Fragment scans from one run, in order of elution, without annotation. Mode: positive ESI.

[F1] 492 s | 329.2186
**dominant (> 70 %)** 329.2227
**trace (≤ 10 %)** 327.2198,293.2411,183.0858,258.1403,210.0427,290.9491,308.0754,299.1980,109.1151,289.1460,294.2614,286.3003,98.9782

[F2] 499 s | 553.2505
**dominant (> 70 %)** 553.2556
**minor (10–30 %)** 550.3856,220.9328,487.3991,537.4944
**trace (≤ 10 %)** 309.1449,536.9959,510.9634,163.0726,407.7076,183.0937,210.1550,242.1337,453.4091

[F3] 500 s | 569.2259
**dominant (> 70 %)** 569.2269
**minor (10–30 %)** 226.9581,567.3901,362.9250,519.0025,567.3344,158.9631,566.4103,463.1826,360.8634,396.3040
**trace (≤ 10 %)** 307.0526,567.5951,173.1557

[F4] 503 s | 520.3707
**dominant (> 70 %)** 520.3761
**trace (≤ 10 %)** 448.3197,498.4848,507.4943,517.3769,290.0603,498.9923,283.1737,309.1765,422.7402,230.0984,281.1779,330.2229,463.5083

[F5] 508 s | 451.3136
**dominant (> 70 %)** 451.3171
**trace (≤ 10 %)** 449.1562,329.1713,449.2783,226.9501,347.2186,195.1230,279.2123,449.2338,368.3523,428.1503,444.8266,147.9603,123.1188

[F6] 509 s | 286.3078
**dominant (> 70 %)** 286.3099
**minor (10–30 %)** 220.9342
**trace (≤ 10 %)** 265.1154,283.0831,243.2529,269.1389,198.0472,274.1871,198.2181,263.8629,268.2940,215.0502,284.2260,284.3012

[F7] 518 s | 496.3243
**dominant (> 70 %)** 496.3315
**major (30–70 %)** 494.5641
**minor (10–30 %)** 226.9518,362.9237,174.0314,283.1870
**trace (≤ 10 %)** 435.2417,485.3276,298.8708,411.0862,131.0873,418.8862,156.1388,493.3000

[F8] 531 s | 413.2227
**dominant (> 70 %)** 413.2274
**trace (≤ 10 %)** 124.9742,151.1487,229.0582,279.1695,320.2267,155.0665,355.2078,301.2114,161.0435,371.1648,409.7642,352.2807,200.8271

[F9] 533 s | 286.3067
**dominant (> 70 %)** 286.3088
**major (30–70 %)** 284.2949
**trace (≤ 10 %)** 284.3269,192.0937,224.1271,268.2941,139.1179,123.1166,251.1977,262.2233,243.0854,263.2717,111.0863,226.9575

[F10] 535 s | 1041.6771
**dominant (> 70 %)** 532.3383
**major (30–70 %)** 533.3405
**minor (10–30 %)** 534.3459
**trace (≤ 10 %)** 472.3139,226.9506,158.9704,473.3177,474.3118

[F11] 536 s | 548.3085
**dominant (> 70 %)** 548.3124
**major (30–70 %)** 546.4658
**trace (≤ 10 %)** 397.1524,202.1009,468.3496,545.3842,528.0139,384.1995,527.9801,545.3449,366.9110,526.9352,531.4446,453.8078

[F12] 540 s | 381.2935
**dominant (> 70 %)** 381.2966
**minor (10–30 %)** 305.2784,349.2719
**trace (≤ 10 %)** 109.1018,350.2700,331.2687,306.2868,133.1025,379.2421,320.7574,339.7096,110.1027,210.1206,156.9756

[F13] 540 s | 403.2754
**dominant (> 70 %)** 403.2785
**minor (10–30 %)** 327.2594,328.2668,371.2555
**trace (≤ 10 %)** 372.2520,295.2078,109.1026,387.2718,327.1907,327.3023,146.9792,401.3915,62.0086,58.9888

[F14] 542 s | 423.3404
**dominant (> 70 %)** 423.3434
**minor (10–30 %)** 381.2915,288.9197,421.2247
**trace (≤ 10 %)** 226.9490,264.1702,366.0613,243.9643,355.2674,220.9357,421.3273,357.1437,154.0001,305.2835

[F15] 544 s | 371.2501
**dominant (> 70 %)** 371.2523
**major (30–70 %)** 327.2625
**minor (10–30 %)** 328.2666
**trace (≤ 10 %)** 368.4317,301.2133,369.3079,369.2585,369.3205,231.2347,346.9367,248.1536,280.2674,309.9782,330.2538

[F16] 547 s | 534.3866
**dominant (> 70 %)** 534.3926
**major (30–70 %)** 532.3403
**minor (10–30 %)** 387.2363,519.4444,438.1070,505.2412,105.0683,345.3410,472.3201
**trace (≤ 10 %)** 106.8505,213.0325,358.4253,277.1709,403.2755

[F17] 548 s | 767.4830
**dominant (> 70 %)** 767.4913
**trace (≤ 10 %)** 226.9500,509.3077,693.4241,430.9109,498.9036,362.9374,181.0449,385.1795,294.9377,288.9158,301.0946,596.3559,611.3614

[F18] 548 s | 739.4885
**dominant (> 70 %)** 739.4971
**minor (10–30 %)** 511.2905,469.2741,737.4937,512.2942,735.4870
**trace (≤ 10 %)** 285.2404,634.4650,599.3875,95.0870,470.2944,539.2436,692.1337,287.1224

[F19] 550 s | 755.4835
**dominant (> 70 %)** 755.4893
**minor (10–30 %)** 541.2938,469.2744
**trace (≤ 10 %)** 226.9565,597.3640,413.2135,583.3475,752.4997,639.4136,753.4927,461.3586,315.1026,737.4752,542.3054

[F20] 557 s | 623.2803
**dominant (> 70 %)** 623.2869
**minor (10–30 %)** 545.2570,573.2532,546.2512,158.9606,621.3726
**trace (≤ 10 %)** 459.2156,605.2750,477.2480,620.4336,275.2692,422.2958,432.7625,518.2216

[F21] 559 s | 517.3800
**dominant (> 70 %)** 517.3865
**minor (10–30 %)** 443.3148,515.3563,369.2386,317.2081,444.3097,341.2004
**trace (≤ 10 %)** 413.2883,425.3712,479.2857,149.0007,343.2658,237.1461,151.0728

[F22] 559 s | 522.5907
**dominant (> 70 %)** 522.5966
**minor (10–30 %)** 514.8127,227.1014,494.6626,380.3707,198.0530,288.9192,320.8586,499.4989,483.4050,386.1954
**trace (≤ 10 %)** 500.4779,252.8849,394.4324

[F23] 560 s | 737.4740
**dominant (> 70 %)** 737.4842
**minor (10–30 %)** 469.2723,226.9489,735.4725,239.2456,121.0782
**trace (≤ 10 %)** 509.2726,577.4238,631.4962,158.9615,367.8687,510.2568,601.2213,290.0910

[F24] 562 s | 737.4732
**dominant (> 70 %)** 737.4811
**minor (10–30 %)** 509.2757,226.9528,291.1956
**trace (≤ 10 %)** 188.0531,430.9118,292.2031,362.9294,682.5545,466.1902,454.3338,311.2588,211.2038,243.0856

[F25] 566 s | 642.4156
**dominant (> 70 %)** 642.4243
**minor (10–30 %)** 640.4331,442.8811,639.4647
**trace (≤ 10 %)** 635.4528,111.1115,254.1429,509.8941,226.9763,551.4909,431.9404,586.9359,254.0636,571.5896

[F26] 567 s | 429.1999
**dominant (> 70 %)** 429.2042
**major (30–70 %)** 218.1028,226.9523
**trace (≤ 10 %)** 116.0537,219.1064,294.9651,79.0750,94.0439,362.9464,412.2979,386.2464,266.9887,172.1162,227.9572

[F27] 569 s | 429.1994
**dominant (> 70 %)** 429.2012,226.9524
**major (30–70 %)** 218.1019
**minor (10–30 %)** 172.1146,158.9639,427.2986,161.1091,367.7005,217.1773
**trace (≤ 10 %)** 395.3246,362.9382,220.0980,396.3258,262.9264

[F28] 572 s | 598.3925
**dominant (> 70 %)** 598.3962
**minor (10–30 %)** 595.9241,596.4196,430.9190,226.9482
**trace (≤ 10 %)** 140.0724,596.5918,340.3700,158.9665,495.5702,595.3912,439.7415,235.0331,165.0610

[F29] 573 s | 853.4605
**dominant (> 70 %)** 853.4695
**major (30–70 %)** 226.9495
**minor (10–30 %)** 808.0075,494.5560,851.5908,582.8641,851.4544,851.0984,158.9640,851.5815,584.2531,498.9072,477.1070,362.9152

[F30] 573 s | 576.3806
**dominant (> 70 %)** 576.3788
**minor (10–30 %)** 566.3959,337.1283,430.9136,229.0700
**trace (≤ 10 %)** 421.2477,226.9480,249.1610,507.7789,281.2245,573.5007,232.1313,574.4241,565.3875

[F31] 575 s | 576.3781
**dominant (> 70 %)** 576.3837
**minor (10–30 %)** 574.4061,573.4030
**trace (≤ 10 %)** 573.9026,565.3944,442.8630,574.5079,223.1806,196.0972,320.6823,528.7959,564.3093,243.1413,164.9203

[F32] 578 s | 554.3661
**dominant (> 70 %)** 554.3713
**trace (≤ 10 %)** 552.3898,226.9526,539.5084,551.8945,543.3737,528.0021,496.8428,273.8085,543.8768,536.9988,538.8753,142.9395,551.3895

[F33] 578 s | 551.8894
**dominant (> 70 %)** 528.9965,185.1381,527.9974,543.3751,336.2631,538.9584,343.1995,510.0196,220.9269,534.3160,543.8763,510.2578,267.1871,245.1315

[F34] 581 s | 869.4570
**dominant (> 70 %)** 869.4663
**major (30–70 %)** 795.3861,655.2737
**minor (10–30 %)** 226.9529,430.9147,499.1550,401.0478,583.2570,711.3455,387.0351,656.2694
**trace (≤ 10 %)** 583.2994,611.1627,697.3177

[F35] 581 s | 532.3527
**dominant (> 70 %)** 532.3563
**minor (10–30 %)** 521.8690
**trace (≤ 10 %)** 276.1614,133.1025,264.2641,529.8787,365.2470,529.3589,261.1835,362.9230,495.8362,134.0870,173.1295,458.3938

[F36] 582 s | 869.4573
**dominant (> 70 %)** 869.4626
**minor (10–30 %)** 655.2745,796.3899,270.9847,226.9508,795.3931,583.2434
**trace (≤ 10 %)** 853.4521,571.1726,584.2473,459.0605,697.3373,286.9813,595.2040

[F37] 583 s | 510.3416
**dominant (> 70 %)** 510.3461
**minor (10–30 %)** 508.5793,235.0455,440.8819
**trace (≤ 10 %)** 156.1464,364.2704,358.2674,508.3977,224.9145,363.0180,284.9952,507.3432,277.0983,282.3239

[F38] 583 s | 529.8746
**dominant (> 70 %)** 527.3867,465.2165
**major (30–70 %)** 226.9417,356.1835,396.2290,235.1370,317.9018,390.1676,327.9040,168.0533,321.1389,213.1054,473.2856,512.3550

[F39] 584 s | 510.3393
**dominant (> 70 %)** 510.3429
**minor (10–30 %)** 508.5770
**trace (≤ 10 %)** 499.8571,226.9594,500.3475,162.1338,474.3122,406.6921,441.3291,472.6710,306.8871,380.7902,464.3058,499.3644

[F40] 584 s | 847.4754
**dominant (> 70 %)** 587.4672
**major (30–70 %)** 813.4804,814.4857,847.4725,743.3955
**minor (10–30 %)** 829.4771,815.4895,588.4665,349.2274,745.3885,230.9954,744.4003,604.4579,603.4529

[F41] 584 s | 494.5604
**dominant (> 70 %)** 494.5641
**minor (10–30 %)** 226.9524,448.1407
**trace (≤ 10 %)** 288.9215,150.8088,270.3127,360.8486,492.5475,221.0986,242.8375,491.3708,424.8896,492.5847,254.2795

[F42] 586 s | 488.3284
**dominant (> 70 %)** 488.3255
**trace (≤ 10 %)** 351.1869,318.8107,417.2953,315.2459,477.3248,294.9856,378.3241,486.3686,419.1716,199.0934,469.8324,477.9163,283.9781

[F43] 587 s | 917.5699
**dominant (> 70 %)** 917.5763,551.2651
**major (30–70 %)** 552.2705,226.9540,607.2622,789.9901
**minor (10–30 %)** 639.2850,830.5573,553.2692,579.2731,430.9157,790.9821,831.5654,677.9788

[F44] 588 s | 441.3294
**dominant (> 70 %)** 441.3343
**minor (10–30 %)** 439.3121,119.0459
**trace (≤ 10 %)** 226.9473,139.9267,438.8117,408.7979,260.8911,329.2423,371.1592,336.2267,438.2690,306.8922

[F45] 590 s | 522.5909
**dominant (> 70 %)** 522.5958
**trace (≤ 10 %)** 270.3174,219.0732,320.8533,474.3251,226.9516,508.3177,322.8817,135.0497,445.0578,387.0917,488.8286,453.3239,161.2051

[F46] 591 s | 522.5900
**dominant (> 70 %)** 522.5977
**trace (≤ 10 %)** 388.8544,519.4722,320.8651,519.3248,317.9195,291.8596,321.8812,238.1310,520.5911,188.1069,498.4900,397.7239,239.1917

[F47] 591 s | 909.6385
**dominant (> 70 %)** 909.6416
**minor (10–30 %)** 226.9520,631.2534,702.8622,362.9279,555.2458
**trace (≤ 10 %)** 590.2242,498.9095,362.2373,343.9373,350.2105,513.3691,517.8972,869.4816

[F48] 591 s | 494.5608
**dominant (> 70 %)** 494.5648
**minor (10–30 %)** 226.9495
**trace (≤ 10 %)** 226.2626,246.8674,453.9437,486.2887,492.5487,299.1223,242.2888,166.0675,367.2849,262.1655,362.9225,288.9156

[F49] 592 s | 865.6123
**dominant (> 70 %)** 865.6199
**major (30–70 %)** 795.3943
**minor (10–30 %)** 796.3948,226.9504,583.2468,270.9852,592.8118,655.2747,829.4398,362.9323,777.3732,817.4903
**trace (≤ 10 %)** 242.9276,795.4985

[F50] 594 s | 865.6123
**dominant (> 70 %)** 865.6176
**minor (10–30 %)** 795.3862,795.5156,583.2559,226.9488
**trace (≤ 10 %)** 818.5132,516.1284,797.4043,313.1731,362.9230,527.2865,425.1790,607.7637,595.2153

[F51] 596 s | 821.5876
**dominant (> 70 %)** 821.5951
**minor (10–30 %)** 693.4059,226.9532,755.4972
**trace (≤ 10 %)** 510.1505,777.4995,316.1055,687.9941,817.4919,777.6249,615.5945,685.5846,575.4080,605.5383

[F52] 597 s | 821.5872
**dominant (> 70 %)** 821.5945
**trace (≤ 10 %)** 463.8770,509.3233,420.2562,280.8978,819.5776,243.1632,369.2211,377.2257,818.8352,818.6700,693.4016,754.0749,216.9252

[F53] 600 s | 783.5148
**dominant (> 70 %)** 783.5177
**minor (10–30 %)** 569.3306,780.5300
**trace (≤ 10 %)** 497.3107,226.9528,570.3293,781.5293,373.1094,779.5130,611.3712,498.3007,669.4337,430.9129,779.5746

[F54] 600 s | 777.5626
**dominant (> 70 %)** 777.5688
**minor (10–30 %)** 158.9652,550.4890,611.3673,226.9502
**trace (≤ 10 %)** 414.2607,294.9348,775.9225,441.2148,325.2395,134.0873,184.0784,165.0869,677.5578

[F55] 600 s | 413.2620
**dominant (> 70 %)** 413.2651
**minor (10–30 %)** 301.1412,411.4783,410.4749
**trace (≤ 10 %)** 398.3359,271.3152,272.0927,277.9209,139.1159,235.1252,185.1194,228.9410,372.1689,257.9904

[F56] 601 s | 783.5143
**dominant (> 70 %)** 783.5215
**minor (10–30 %)** 569.3295,570.3367,625.3881,413.2079,709.4498,329.1190,513.3022,612.3852
**trace (≤ 10 %)** 373.1078,779.5381,301.0887,497.3029,766.5083

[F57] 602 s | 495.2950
**dominant (> 70 %)** 495.3001
**minor (10–30 %)** 226.9541
**trace (≤ 10 %)** 158.9653,362.9303,239.2414,375.1805,414.2769,472.9140,288.9214,123.1191,294.9417,126.1361,326.2488,356.9168

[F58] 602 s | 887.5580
**dominant (> 70 %)** 495.2973
**major (30–70 %)** 887.5607,609.2719,591.2580
**minor (10–30 %)** 496.2999,413.2706,414.2773,610.2734,362.9247,475.2629,549.2488,608.2579,592.2601,531.2288

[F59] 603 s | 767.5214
**dominant (> 70 %)** 767.5246
**minor (10–30 %)** 498.9042,226.9522,511.2858,512.2828,430.9181
**trace (≤ 10 %)** 158.9616,362.9312,413.2698,195.0080,765.5115,431.2327,497.3138,429.2326

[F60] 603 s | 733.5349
**dominant (> 70 %)** 733.5399
**minor (10–30 %)** 362.9319,450.3303
**trace (≤ 10 %)** 226.9466,630.5601,140.0516,430.9132,568.9102,500.8528,594.7929,431.9314,653.3322,730.6196,294.9449

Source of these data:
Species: Cyanobacteria
MS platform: maXis
Preparation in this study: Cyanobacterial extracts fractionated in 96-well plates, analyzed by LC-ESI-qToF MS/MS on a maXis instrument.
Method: LC-ESI-qToF MS/MS, maXis
Title: Cyanobacteria
Accession: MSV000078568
